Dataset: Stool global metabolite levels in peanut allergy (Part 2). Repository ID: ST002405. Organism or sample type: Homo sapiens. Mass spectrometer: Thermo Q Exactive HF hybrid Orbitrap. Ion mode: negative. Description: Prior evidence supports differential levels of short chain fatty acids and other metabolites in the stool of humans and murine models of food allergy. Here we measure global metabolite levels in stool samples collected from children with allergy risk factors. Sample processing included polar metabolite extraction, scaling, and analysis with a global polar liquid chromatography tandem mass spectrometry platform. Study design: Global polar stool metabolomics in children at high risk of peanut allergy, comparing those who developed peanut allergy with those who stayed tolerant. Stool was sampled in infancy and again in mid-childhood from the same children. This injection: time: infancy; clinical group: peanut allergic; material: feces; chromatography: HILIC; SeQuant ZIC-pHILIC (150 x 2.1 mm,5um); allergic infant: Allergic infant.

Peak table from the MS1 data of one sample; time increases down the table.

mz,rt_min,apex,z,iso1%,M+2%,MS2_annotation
243.062,12.36,6.6e5,-,-,-,
117.018,12.39,2.5e8,1,5,1,
147.029,12.39,7.2e7,1,4,-,
73.028,12.39,4.4e6,-,-,-,
129.018,12.39,2.7e6,1,4,-,
99.008,12.39,2.0e6,1,2,-,
341.109,12.41,6.4e5,1,13,-,
117.041,12.43,3.1e6,-,-,-,
116.996,12.47,1.6e6,-,-,-,
147.062,12.47,4.8e5,-,-,-,
191.019,12.49,1.2e7,1,4,1,
260.089,12.52,5.7e5,1,8,-,
177.040,12.54,1.7e6,1,3,-,
88.039,12.58,9.7e5,-,-,-,
216.135,12.58,8.4e5,1,8,-,
130.087,12.58,5.5e5,-,-,-,
203.067,12.63,8.2e5,1,6,-,
256.130,12.63,5.4e5,1,9,-,
173.009,12.65,1.8e6,1,3,-,
223.046,12.65,1.0e6,1,5,-,
395.131,12.65,4.4e5,1,16,-,
145.013,12.72,1.7e6,1,2,-,
101.023,12.72,5.1e5,-,-,-,
175.024,12.78,1.4e6,1,4,-,
233.078,12.80,1.6e6,1,5,-,
179.001,12.86,1.6e6,1,3,2,
146.045,12.91,5.7e5,-,-,-,
103.003,12.96,1.1e7,1,1,-,
375.104,12.96,8.0e5,1,12,-,
219.062,12.96,7.4e5,1,4,-,
163.024,13.05,1.6e6,-,-,-,
133.013,13.18,3.3e7,1,4,1,
115.003,13.18,8.9e5,1,3,-,
193.035,13.28,2.9e7,1,7,1,
387.078,13.33,9.6e5,1,10,3,C12H19O14-
355.088,13.37,1.1e6,1,7,-,
353.072,13.40,4.7e5,1,12,-,
179.056,13.49,2.7e6,1,3,1,
217.119,13.49,5.0e5,1,8,-,
191.019,13.51,2.0e6,1,3,-,
185.009,13.51,1.1e6,1,4,-,
217.035,13.51,7.0e5,1,6,-,
274.141,13.51,5.3e5,1,8,-,
245.125,13.53,4.5e5,1,9,-,
152.986,13.55,5.0e6,1,1,2,
261.008,13.55,1.8e6,1,5,3,
503.162,13.57,5.7e5,1,22,-,
182.996,13.62,1.7e6,1,2,3,
230.030,13.66,4.5e5,1,8,-,
317.147,13.78,7.7e5,-,-,-,
213.007,13.80,1.6e6,-,-,-,
661.184,13.80,7.9e5,-,-,-,
130.086,13.80,6.0e5,1,3,-,
375.105,14.01,1.0e6,1,9,1,
303.084,14.08,1.4e6,1,7,1,spaglumic acid; C11H16N2O8 [M-H]-
149.008,14.21,1.3e6,1,2,-,
203.056,14.21,4.5e5,1,4,-,
203.103,14.28,1.4e6,1,4,-,
209.030,14.30,2.1e6,1,3,1,
261.008,14.37,2.8e6,1,6,3,
168.981,14.43,1.0e6,-,-,-,
268.046,14.45,4.4e5,1,10,-,
841.246,14.51,4.5e5,1,32,10,
189.088,14.62,7.9e5,1,4,-,
275.089,14.64,1.7e6,1,7,-,
375.105,14.64,9.3e5,1,9,-,
210.125,14.64,9.1e5,1,8,-,
246.062,14.73,1.2e6,1,6,1,
88.987,14.81,4.3e6,1,1,-,
118.941,14.94,5.7e5,-,-,-,
96.959,14.96,1.9e7,1,0,4,
194.927,14.96,7.5e6,1,0,7,
138.970,14.96,2.7e6,1,1,2,
191.019,15.10,1.1e7,1,6,1,
351.057,15.23,1.5e6,1,8,2,
205.035,15.23,5.7e5,1,6,-,
175.024,15.32,4.1e7,1,7,1,
157.013,15.32,2.4e6,1,4,-,
258.992,15.40,7.2e5,1,8,-,
96.969,15.55,4.6e5,-,-,-,
129.102,15.78,6.2e5,1,3,-,
307.151,16.08,4.8e5,-,-,-,
131.082,17.57,7.6e6,1,4,-,
146.965,17.59,4.3e5,-,-,-,
264.147,18.54,7.9e5,1,8,-,
146.965,19.24,7.3e5,-,-,-,
185.090,19.24,6.5e5,-,-,-,
229.080,19.24,6.2e5,-,-,-,
145.097,19.26,3.2e7,1,7,-,
173.104,20.35,2.5e6,1,0,-,
183.112,20.39,5.8e5,-,-,-,
96.987,26.36,5.3e5,-,-,-,
100.985,26.38,1.5e7,1,0,-,
162.959,26.38,5.4e6,-,-,-,
184.967,26.38,3.8e6,1,1,1,
140.977,26.38,6.6e5,-,-,-,
166.957,26.40,8.6e6,1,1,1,
144.975,26.40,8.3e6,1,1,1,
188.939,26.40,6.9e6,-,-,-,
228.932,26.40,3.7e6,1,1,-,
80.011,26.40,9.5e5,1,1,-,
122.967,26.42,6.7e6,1,0,-,
294.904,26.42,1.3e6,1,2,-,
272.922,26.42,8.2e5,1,4,1,
206.949,26.42,7.5e5,1,1,-,
400.868,26.42,6.8e5,1,5,1,
334.896,26.42,5.8e5,1,3,-,
156.942,26.59,6.7e5,-,-,-,
94.992,27.19,5.1e5,-,-,-,
72.969,27.59,1.1e6,-,-,-,
138.941,27.64,8.6e5,-,-,-,
72.969,27.68,1.8e6,-,-,-,
160.949,27.81,1.9e7,-,-,-,
116.959,27.81,1.6e7,1,1,6,
72.969,27.81,2.1e6,-,-,-,
182.931,27.81,1.4e6,-,-,-,
162.947,27.81,1.3e6,1,2,-,
298.862,27.81,9.9e5,1,3,17,
198.905,27.84,6.7e6,1,1,1,
139.975,27.84,6.2e6,1,2,-,
236.861,27.84,4.7e6,1,2,15,
260.906,27.84,2.3e6,-,-,-,
154.915,27.84,2.3e6,-,-,-,
336.818,27.84,9.5e5,1,4,24,
216.916,27.84,4.8e5,1,2,-,
95.985,27.86,3.5e6,1,1,4,
172.916,27.88,5.6e5,-,-,-,
220.887,27.90,1.4e6,-,-,-,
200.903,27.90,7.8e5,-,-,-,
